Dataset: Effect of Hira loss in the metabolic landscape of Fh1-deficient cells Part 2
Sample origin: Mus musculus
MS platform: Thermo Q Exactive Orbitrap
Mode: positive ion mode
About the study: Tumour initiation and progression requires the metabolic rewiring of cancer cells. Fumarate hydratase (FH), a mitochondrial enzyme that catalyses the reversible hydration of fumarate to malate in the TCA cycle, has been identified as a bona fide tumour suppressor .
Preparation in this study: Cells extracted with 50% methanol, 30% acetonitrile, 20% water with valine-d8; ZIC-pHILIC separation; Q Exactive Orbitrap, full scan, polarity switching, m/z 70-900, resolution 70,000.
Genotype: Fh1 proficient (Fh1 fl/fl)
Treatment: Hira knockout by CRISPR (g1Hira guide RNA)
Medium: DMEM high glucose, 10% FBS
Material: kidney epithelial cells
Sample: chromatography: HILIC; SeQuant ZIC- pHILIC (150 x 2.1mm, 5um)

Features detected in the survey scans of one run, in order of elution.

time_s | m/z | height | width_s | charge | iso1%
864 | 581.041 | 2.0e5 | 10 | - | -
864 | 115.087 | 1.1e5 | 15 | - | -
864 | 208.170 | 1.0e5 | 100 | - | -
865 | 133.097 | 5.3e5 | 18 | - | -
865 | 186.124 | 1.7e5 | 33 | - | -
865 | 709.934 | 1.5e5 | 13 | - | -
867 | 255.097 | 3.0e5 | 14 | - | -
868 | 212.091 | 9.2e5 | 10 | - | -
868 | 116.071 | 4.2e5 | 22 | - | -
868 | 212.127 | 1.8e5 | 18 | - | -
868 | 212.078 | 1.7e5 | 13 | - | -
868 | 251.175 | 1.0e5 | 206 | - | -
869 | 98.984 | 7.9e5 | 24 | - | -
869 | 144.102 | 4.9e5 | 14 | - | -
869 | 189.135 | 1.0e5 | 9 | - | -
869 | 261.242 | 9.4e4 | 278 | - | -
871 | 372.216 | 1.4e5 | 13 | - | -
874 | 212.076 | 1.3e5 | 20 | - | -
878 | 327.141 | 9.6e4 | 85 | - | -
879 | 618.323 | 1.0e5 | 10 | - | -
881 | 156.138 | 9.5e4 | 147 | - | -
882 | 216.632 | 4.7e5 | 13 | 2 | 25
882 | 137.079 | 9.5e4 | 215 | - | -
883 | 382.865 | 1.0e5 | 40 | - | -
883 | 793.444 | 9.4e4 | 17 | - | -
885 | 432.257 | 1.3e5 | 11 | - | -
886 | 212.131 | 1.2e5 | 21 | - | -
887 | 831.112 | 1.5e5 | 18 | - | -
887 | 212.112 | 1.2e5 | 11 | - | -
888 | 830.947 | 1.3e5 | 15 | - | -
891 | 545.981 | 1.3e5 | 33 | - | -
892 | 88.076 | 7.8e5 | 124 | - | -
892 | 142.948 | 6.8e5 | 83 | - | -
892 | 125.107 | 1.2e5 | 361 | - | -
892 | 183.975 | 1.1e5 | 85 | - | -
893 | 523.998 | 4.6e5 | 36 | 1 | 14
895 | 98.984 | 7.9e5 | 12 | - | -
896 | 391.284 | 2.8e5 | 393 | - | -
896 | 714.557 | 1.1e5 | 14 | - | -
896 | 155.107 | 9.2e4 | 193 | - | -
897 | 261.121 | 1.7e5 | 53 | - | -
897 | 369.152 | 1.4e5 | 41 | - | -
897 | 831.196 | 1.3e5 | 13 | - | -
897 | 170.117 | 1.1e5 | 164 | - | -
897 | 621.318 | 9.5e4 | 18 | - | -
899 | 262.907 | 3.5e5 | 69 | - | -
900 | 212.078 | 1.4e5 | 31 | - | -
902 | 98.984 | 7.6e5 | 5 | - | -
902 | 405.200 | 9.6e4 | 43 | - | -
904 | 325.161 | 1.5e5 | 14 | - | -
906 | 98.984 | 7.9e5 | 9 | - | -
906 | 205.086 | 1.0e5 | 111 | - | -
906 | 537.166 | 9.6e4 | 206 | - | -
910 | 315.158 | 8.1e5 | 97 | - | -
910 | 401.195 | 1.0e5 | 151 | - | -
911 | 382.200 | 2.2e5 | 41 | - | -
911 | 188.139 | 2.1e5 | 11 | - | -
911 | 705.937 | 1.6e5 | 19 | - | -
911 | 220.178 | 1.0e5 | 350 | - | -
913 | 831.113 | 1.2e5 | 6 | - | -
914 | 445.165 | 3.8e5 | 24 | - | -
914 | 399.144 | 2.4e5 | 25 | - | -
914 | 212.181 | 2.0e5 | 50 | - | -
915 | 169.095 | 9.7e5 | 14 | 1 | 10
915 | 289.053 | 3.1e5 | 14 | - | -
915 | 387.030 | 2.3e5 | 15 | - | -
916 | 129.102 | 4.5e5 | 14 | - | -
916 | 188.176 | 4.0e5 | 53 | - | -
916 | 129.139 | 3.9e5 | 11 | - | -
916 | 84.081 | 3.7e5 | 11 | - | -
916 | 212.178 | 1.9e5 | 18 | - | -
916 | 148.110 | 1.8e5 | 11 | - | -
916 | 293.218 | 1.6e5 | 8 | - | -
916 | 112.112 | 1.3e5 | 13 | - | -
916 | 357.253 | 1.2e5 | 9 | - | -
916 | 709.789 | 9.3e4 | 18 | - | -
918 | 88.076 | 7.6e5 | 14 | - | -
918 | 340.190 | 3.9e5 | 11 | - | -
918 | 191.077 | 3.1e5 | 14 | - | -
918 | 203.223 | 2.3e5 | 10 | - | -
918 | 212.112 | 1.4e5 | 33 | - | -
918 | 109.101 | 1.1e5 | 283 | - | -
918 | 327.028 | 9.6e4 | 135 | - | -
919 | 212.081 | 3.3e5 | 14 | - | -
919 | 424.186 | 2.4e5 | 15 | - | -
919 | 831.030 | 1.5e5 | 10 | - | -
919 | 425.178 | 1.1e5 | 19 | - | -
919 | 311.035 | 1.1e5 | 17 | - | -
919 | 569.288 | 1.0e5 | 8 | - | -
919 | 405.172 | 9.7e4 | 24 | - | -
919 | 109.076 | 9.7e4 | 176 | - | -
920 | 212.125 | 1.8e5 | 19 | - | -
920 | 618.324 | 1.6e5 | 10 | - | -
920 | 706.368 | 1.1e5 | 8 | - | -
921 | 830.947 | 1.2e5 | 9 | - | -
923 | 128.071 | 2.1e5 | 205 | - | -
923 | 212.130 | 1.6e5 | 11 | - | -
925 | 98.984 | 8.2e5 | 14 | - | -
925 | 316.162 | 1.1e5 | 41 | - | -
925 | 246.133 | 1.1e5 | 22 | - | -
928 | 157.170 | 5.1e5 | 290 | - | -
928 | 212.012 | 1.5e5 | 23 | - | -
928 | 706.083 | 1.0e5 | 13 | - | -
929 | 252.163 | 3.1e5 | 14 | 2 | 25
929 | 128.082 | 9.9e4 | 58 | - | -
930 | 164.067 | 3.0e5 | 216 | - | -
930 | 162.076 | 1.1e5 | 345 | - | -
930 | 342.202 | 9.5e4 | 11 | - | -
932 | 88.076 | 7.1e5 | 14 | - | -
933 | 174.992 | 3.2e5 | 388 | - | -
933 | 348.028 | 1.4e5 | 291 | - | -
933 | 830.945 | 1.3e5 | 11 | - | -
933 | 709.933 | 1.0e5 | 46 | - | -
934 | 332.999 | 4.3e5 | 389 | - | -
934 | 277.199 | 1.6e5 | 344 | - | -
935 | 98.984 | 8.8e5 | 10 | - | -
935 | 150.112 | 1.4e5 | 307 | - | -
938 | 617.822 | 1.4e5 | 29 | - | -
939 | 111.055 | 2.0e5 | 221 | - | -
940 | 175.127 | 5.0e5 | 15 | - | -
940 | 368.196 | 3.2e5 | 14 | - | -
940 | 157.108 | 1.1e5 | 11 | - | -
942 | 176.116 | 1.1e6 | 14 | 1 | 7
942 | 79.021 | 1.0e6 | 234 | - | -
942 | 197.101 | 7.2e5 | 13 | - | -
942 | 116.071 | 3.3e5 | 20 | - | -
942 | 219.082 | 1.7e5 | 11 | - | -
942 | 597.294 | 1.6e5 | 13 | - | -
942 | 175.106 | 1.5e5 | 18 | - | -
942 | 112.087 | 1.4e5 | 20 | - | -
942 | 175.185 | 1.3e5 | 9 | - | -
942 | 175.148 | 1.1e5 | 11 | - | -
943 | 130.097 | 4.4e5 | 15 | - | -
943 | 158.092 | 4.4e5 | 16 | - | -
943 | 317.060 | 2.6e5 | 13 | - | -
943 | 175.129 | 2.4e5 | 15 | - | -
943 | 175.055 | 2.1e5 | 10 | - | -
943 | 212.063 | 1.8e5 | 43 | - | -
943 | 175.132 | 1.7e5 | 13 | - | -
943 | 212.009 | 1.6e5 | 19 | - | -
943 | 203.223 | 1.6e5 | 9 | - | -
943 | 127.098 | 1.3e5 | 18 | - | -
943 | 234.133 | 1.2e5 | 205 | - | -
943 | 187.097 | 1.0e5 | 157 | - | -
943 | 175.134 | 1.0e5 | 10 | - | -
944 | 88.076 | 7.6e5 | 20 | - | -
944 | 175.125 | 4.8e5 | 9 | - | -
944 | 295.078 | 2.9e5 | 14 | - | -
944 | 175.182 | 1.6e5 | 15 | - | -
946 | 831.030 | 1.8e5 | 20 | - | -
947 | 256.165 | 1.8e5 | 320 | - | -
947 | 831.113 | 1.4e5 | 24 | - | -
948 | 98.984 | 9.0e5 | 9 | - | -
948 | 212.118 | 2.5e5 | 106 | - | -
948 | 254.994 | 1.8e5 | 315 | - | -
948 | 212.125 | 1.6e5 | 9 | - | -
953 | 189.135 | 9.6e5 | 14 | - | -
953 | 125.071 | 9.6e4 | 290 | - | -
953 | 610.183 | 9.4e4 | 56 | - | -
954 | 139.018 | 2.0e5 | 247 | - | -
956 | 217.950 | 9.7e4 | 99 | - | -
957 | 212.012 | 1.3e5 | 36 | - | -
959 | 399.144 | 1.1e5 | 66 | - | -
961 | 151.096 | 2.7e5 | 385 | - | -
962 | 98.984 | 8.7e5 | 13 | - | -
962 | 218.984 | 1.1e5 | 104 | - | -
962 | 831.027 | 9.9e4 | 31 | - | -
963 | 97.991 | 1.0e5 | 200 | - | -
963 | 710.076 | 9.8e4 | 17 | - | -
965 | 369.152 | 1.2e5 | 92 | - | -
966 | 203.007 | 1.5e5 | 200 | - | -
966 | 706.224 | 1.4e5 | 26 | - | -
967 | 275.258 | 1.3e5 | 117 | - | -
967 | 109.076 | 9.9e4 | 116 | - | -
970 | 706.082 | 1.2e5 | 19 | - | -
970 | 158.096 | 1.1e5 | 89 | - | -
971 | 98.984 | 8.9e5 | 9 | - | -
971 | 212.081 | 2.0e5 | 28 | - | -
972 | 831.196 | 1.5e5 | 24 | - | -
974 | 212.180 | 1.4e5 | 26 | - | -
976 | 98.984 | 8.6e5 | 9 | - | -
976 | 354.035 | 1.5e5 | 140 | - | -
976 | 830.860 | 1.1e5 | 11 | - | -
981 | 343.211 | 1.2e5 | 277 | - | -
983 | 212.065 | 1.2e5 | 35 | - | -
986 | 98.984 | 8.1e5 | 8 | - | -
986 | 344.034 | 3.4e5 | 335 | - | -
991 | 123.040 | 3.5e5 | 226 | - | -
991 | 831.114 | 1.7e5 | 15 | - | -
991 | 212.179 | 1.4e5 | 29 | - | -
991 | 167.107 | 1.0e5 | 69 | - | -
993 | 212.112 | 1.0e5 | 10 | - | -
996 | 193.095 | 9.7e4 | 91 | - | -
998 | 347.170 | 3.2e5 | 329 | - | -
999 | 212.008 | 1.1e5 | 6 | - | -
999 | 156.102 | 1.0e5 | 91 | - | -
1000 | 139.050 | 1.2e5 | 365 | - | -
1002 | 98.984 | 9.0e5 | 15 | - | -
1002 | 88.076 | 7.3e5 | 41 | - | -
1003 | 830.861 | 1.1e5 | 9 | - | -
1003 | 382.865 | 1.0e5 | 97 | - | -
1008 | 212.063 | 1.7e5 | 46 | - | -
1008 | 617.822 | 9.5e4 | 52 | - | -
1008 | 831.196 | 9.2e4 | 20 | - | -
1009 | 144.066 | 9.9e4 | 150 | - | -
1010 | 217.107 | 3.3e5 | 364 | - | -
1010 | 831.030 | 1.5e5 | 15 | - | -
1010 | 190.050 | 1.1e5 | 145 | - | -
1012 | 212.011 | 1.4e5 | 43 | - | -
1013 | 252.188 | 9.3e4 | 141 | - | -
1016 | 176.989 | 1.2e5 | 275 | - | -
1017 | 88.076 | 7.4e5 | 17 | - | -
1019 | 98.984 | 9.0e5 | 17 | - | -
1019 | 111.067 | 1.8e5 | 317 | - | -
1021 | 223.954 | 1.1e5 | 117 | - | -
1022 | 79.021 | 1.1e6 | 76 | - | -
1022 | 210.170 | 1.2e5 | 355 | - | -
1023 | 212.087 | 4.3e5 | 78 | - | -
1023 | 279.159 | 4.2e5 | 380 | - | -
1023 | 100.039 | 1.3e5 | 285 | - | -
1023 | 830.945 | 1.2e5 | 15 | - | -
1025 | 172.097 | 1.6e5 | 286 | - | -
1027 | 158.165 | 9.6e4 | 112 | - | -
1028 | 183.078 | 1.7e5 | 306 | - | -
1031 | 236.112 | 1.6e5 | 154 | - | -
1032 | 88.076 | 7.1e5 | 8 | - | -
1032 | 223.096 | 1.1e5 | 126 | - | -
1034 | 98.984 | 8.3e5 | 18 | - | -
1035 | 275.103 | 1.2e5 | 93 | - | -
1037 | 151.112 | 1.2e5 | 118 | - | -
1039 | 346.031 | 3.6e5 | 338 | - | -
1039 | 287.149 | 1.9e5 | 234 | - | -
1041 | 73.065 | 1.4e5 | 126 | - | -
1041 | 831.113 | 1.2e5 | 10 | - | -
1042 | 212.112 | 2.2e5 | 23 | - | -
1042 | 212.075 | 1.9e5 | 9 | - | -
1042 | 212.127 | 1.6e5 | 13 | - | -
1044 | 142.123 | 1.1e5 | 122 | - | -
1045 | 117.091 | 1.8e5 | 358 | - | -
1045 | 212.012 | 1.1e5 | 9 | - | -
1048 | 88.076 | 6.8e5 | 15 | - | -
1048 | 247.227 | 1.1e5 | 278 | - | -
1049 | 98.984 | 9.4e5 | 11 | - | -
1049 | 276.196 | 8.0e5 | 351 | - | -
1049 | 212.081 | 1.6e5 | 18 | - | -
1049 | 212.180 | 1.1e5 | 55 | - | -
1049 | 618.072 | 9.5e4 | 23 | - | -
1050 | 149.023 | 6.1e5 | 392 | - | -
1050 | 200.172 | 3.3e5 | 228 | - | -
1050 | 212.064 | 1.3e5 | 31 | - | -
1050 | 252.003 | 1.1e5 | 176 | - | -
1050 | 212.075 | 1.0e5 | 13 | - | -
1051 | 250.051 | 6.8e5 | 84 | - | -
1051 | 235.080 | 3.8e5 | 187 | - | -
1051 | 327.028 | 1.1e5 | 120 | - | -
1053 | 212.009 | 1.0e5 | 18 | - | -
1055 | 98.984 | 8.6e5 | 6 | - | -
1055 | 236.073 | 2.5e5 | 128 | - | -
1056 | 241.154 | 6.1e5 | 383 | - | -
1056 | 240.142 | 3.4e5 | 375 | - | -
1056 | 212.125 | 1.6e5 | 8 | - | -
1056 | 284.889 | 1.4e5 | 83 | - | -
1058 | 79.021 | 1.1e6 | 47 | - | -
1058 | 252.997 | 8.6e5 | 400 | - | -
1058 | 88.076 | 7.1e5 | 20 | - | -
1058 | 143.040 | 2.0e5 | 113 | - | -
1058 | 177.112 | 1.3e5 | 351 | - | -
1058 | 212.057 | 9.2e4 | 13 | - | -
1059 | 140.971 | 1.6e5 | 41 | - | -
1059 | 144.927 | 1.2e5 | 33 | - | -
1059 | 306.870 | 1.0e5 | 22 | - | -
1059 | 127.075 | 1.0e5 | 280 | - | -
1060 | 164.930 | 7.5e5 | 64 | - | -
1060 | 186.912 | 3.8e5 | 13 | - | -
1060 | 186.944 | 1.5e5 | 22 | - | -
1060 | 226.936 | 1.4e5 | 8 | - | -
1060 | 180.964 | 1.3e5 | 22 | - | -
1060 | 202.922 | 1.2e5 | 37 | - | -
1060 | 484.895 | 9.6e4 | 8 | - | -
1062 | 98.984 | 8.5e5 | 8 | - | -
1062 | 226.904 | 4.6e5 | 6 | - | -
1062 | 266.897 | 2.7e5 | 6 | - | -
1062 | 216.066 | 2.5e5 | 98 | - | -
1062 | 89.107 | 2.3e5 | 23 | - | -
1062 | 204.922 | 1.7e5 | 9 | - | -
1062 | 292.908 | 1.1e5 | 6 | - | -
1063 | 425.214 | 2.1e5 | 132 | - | -
1064 | 147.168 | 3.6e5 | 93 | - | -
1064 | 72.081 | 2.2e5 | 32 | - | -
1064 | 261.121 | 2.1e5 | 120 | - | -
1065 | 405.199 | 2.0e5 | 14 | - | -
1065 | 316.188 | 1.1e5 | 11 | - | -
1067 | 243.120 | 1.1e5 | 9 | - | -
1068 | 256.059 | 3.1e5 | 21 | - | -
1069 | 273.167 | 3.4e5 | 31 | - | -
1069 | 173.078 | 2.1e5 | 9 | - | -
1069 | 230.144 | 1.8e5 | 9 | - | -
1069 | 257.136 | 1.7e5 | 10 | - | -
1070 | 234.879 | 1.8e5 | 7 | - | -
1072 | 128.968 | 1.0e6 | 7 | - | -
1072 | 128.944 | 8.0e5 | 9 | - | -
1072 | 274.924 | 3.1e5 | 10 | - | -
1072 | 253.059 | 2.5e5 | 10 | - | -
1072 | 234.954 | 1.9e5 | 14 | - | -
1073 | 128.942 | 4.2e5 | 7 | - | -
1073 | 128.965 | 4.1e5 | 18 | - | -
1073 | 252.025 | 3.2e5 | 20 | - | -
1073 | 227.125 | 2.9e5 | 12 | - | -
1073 | 779.832 | 2.7e5 | 6 | - | -
1073 | 292.921 | 2.6e5 | 5 | - | -
1073 | 128.977 | 2.3e5 | 9 | - | -
1073 | 667.793 | 2.1e5 | 12 | - | -
1073 | 234.958 | 1.9e5 | 5 | - | -
1073 | 168.970 | 1.6e5 | 12 | - | -
1073 | 254.933 | 9.3e4 | 15 | - | -
1074 | 128.913 | 1.0e6 | 7 | - | -
1074 | 106.972 | 8.5e5 | 11 | - | -
1074 | 128.970 | 7.2e5 | 11 | - | -
1074 | 166.975 | 4.8e5 | 21 | - | -
1074 | 102.974 | 4.4e5 | 12 | - | -
1074 | 717.331 | 3.7e5 | 6 | - | -
1074 | 171.099 | 3.2e5 | 16 | - | -
1074 | 645.811 | 3.0e5 | 9 | - | -
1074 | 729.793 | 2.7e5 | 10 | - | -
1074 | 234.875 | 1.0e5 | 12 | - | -
1075 | 727.820 | 1.1e6 | 11 | - | -
1075 | 309.203 | 1.0e6 | 21 | - | -
1075 | 804.758 | 1.0e6 | 10 | - | -
1075 | 862.812 | 8.3e5 | 11 | - | -
1075 | 864.785 | 8.1e5 | 9 | - | -
1075 | 612.839 | 8.0e5 | 11 | - | -
1075 | 826.739 | 6.7e5 | 9 | - | -
1075 | 398.885 | 6.4e5 | 12 | - | -
1075 | 844.776 | 6.0e5 | 11 | - | -
1075 | 209.973 | 5.8e5 | 15 | - | -
1075 | 665.821 | 5.8e5 | 12 | - | -
1075 | 581.838 | 5.1e5 | 12 | - | -
1075 | 833.785 | 4.5e5 | 12 | - | -
1075 | 541.820 | 4.5e5 | 9 | - | -
1075 | 623.829 | 4.5e5 | 12 | - | -
1075 | 875.775 | 3.9e5 | 9 | - | -
1075 | 747.830 | 3.6e5 | 12 | - | -
1075 | 605.793 | 3.5e5 | 10 | - | -
1075 | 519.838 | 3.3e5 | 10 | - | -
1075 | 812.305 | 3.1e5 | 9 | 2 | 74
1075 | 759.322 | 3.1e5 | 6 | - | -
1075 | 770.313 | 2.8e5 | 7 | - | -
1075 | 656.802 | 2.7e5 | 7 | - | -
1075 | 317.916 | 2.7e5 | 11 | - | -
1075 | 855.766 | 2.4e5 | 10 | - | -
1075 | 866.760 | 2.4e5 | 12 | - | -
1075 | 751.776 | 2.3e5 | 5 | - | -
1075 | 539.847 | 2.2e5 | 10 | - | -
1075 | 854.295 | 2.0e5 | 10 | - | -
1075 | 781.305 | 1.8e5 | 11 | 2 | 58
1075 | 70.316 | 1.2e5 | 9 | - | -
1075 | 843.304 | 1.1e5 | 7 | - | -
1075 | 70.315 | 1.1e5 | 11 | - | -
1076 | 853.794 | 1.1e6 | 10 | - | -
1076 | 811.803 | 1.1e6 | 10 | 1 | 21
1076 | 643.838 | 1.0e6 | 9 | - | -
1076 | 169.980 | 1.0e6 | 16 | - | -
1076 | 842.803 | 9.6e5 | 10 | - | -
1076 | 696.821 | 8.6e5 | 10 | - | -
1076 | 742.757 | 8.6e5 | 11 | - | -
1076 | 685.829 | 8.4e5 | 11 | 1 | 12
1076 | 758.821 | 8.1e5 | 11 | - | -
1076 | 780.802 | 8.0e5 | 11 | 1 | 13
1076 | 764.738 | 7.4e5 | 12 | - | -
1076 | 791.794 | 7.0e5 | 9 | - | -
1076 | 674.839 | 6.9e5 | 12 | - | -
1076 | 348.990 | 6.7e5 | 19 | - | -
1076 | 707.811 | 6.1e5 | 11 | - | -
1076 | 698.765 | 5.8e5 | 10 | - | -
1076 | 895.786 | 5.7e5 | 9 | - | -
1076 | 749.803 | 4.8e5 | 12 | - | -
1076 | 705.839 | 4.4e5 | 6 | - | -
1076 | 105.042 | 3.9e5 | 11 | - | -
1076 | 718.802 | 3.8e5 | 12 | - | -
1076 | 823.295 | 3.6e5 | 8 | 2 | 92
1076 | 802.784 | 3.6e5 | 6 | - | -
1076 | 590.856 | 3.6e5 | 11 | - | -
1076 | 550.838 | 3.4e5 | 9 | - | -
1076 | 687.802 | 3.2e5 | 5 | - | -
1076 | 142.967 | 3.2e5 | 5 | - | -
1076 | 634.820 | 3.0e5 | 15 | - | -
1076 | 561.829 | 3.0e5 | 7 | - | -
1076 | 789.820 | 2.8e5 | 10 | - | -
1076 | 728.322 | 2.7e5 | 10 | - | -
1076 | 302.905 | 2.6e5 | 11 | - | -
1076 | 352.984 | 2.1e5 | 19 | - | -
1076 | 675.340 | 1.4e5 | 12 | - | -
1076 | 199.094 | 1.2e5 | 25 | - | -
1076 | 873.803 | 1.2e5 | 11 | - | -
1076 | 292.876 | 1.2e5 | 11 | - | -
1076 | 572.820 | 1.1e5 | 14 | - | -
1078 | 350.987 | 5.9e5 | 21 | - | -
1078 | 601.847 | 5.4e5 | 15 | - | -
1078 | 583.811 | 3.3e5 | 9 | - | -
1078 | 316.921 | 2.9e5 | 10 | - | -
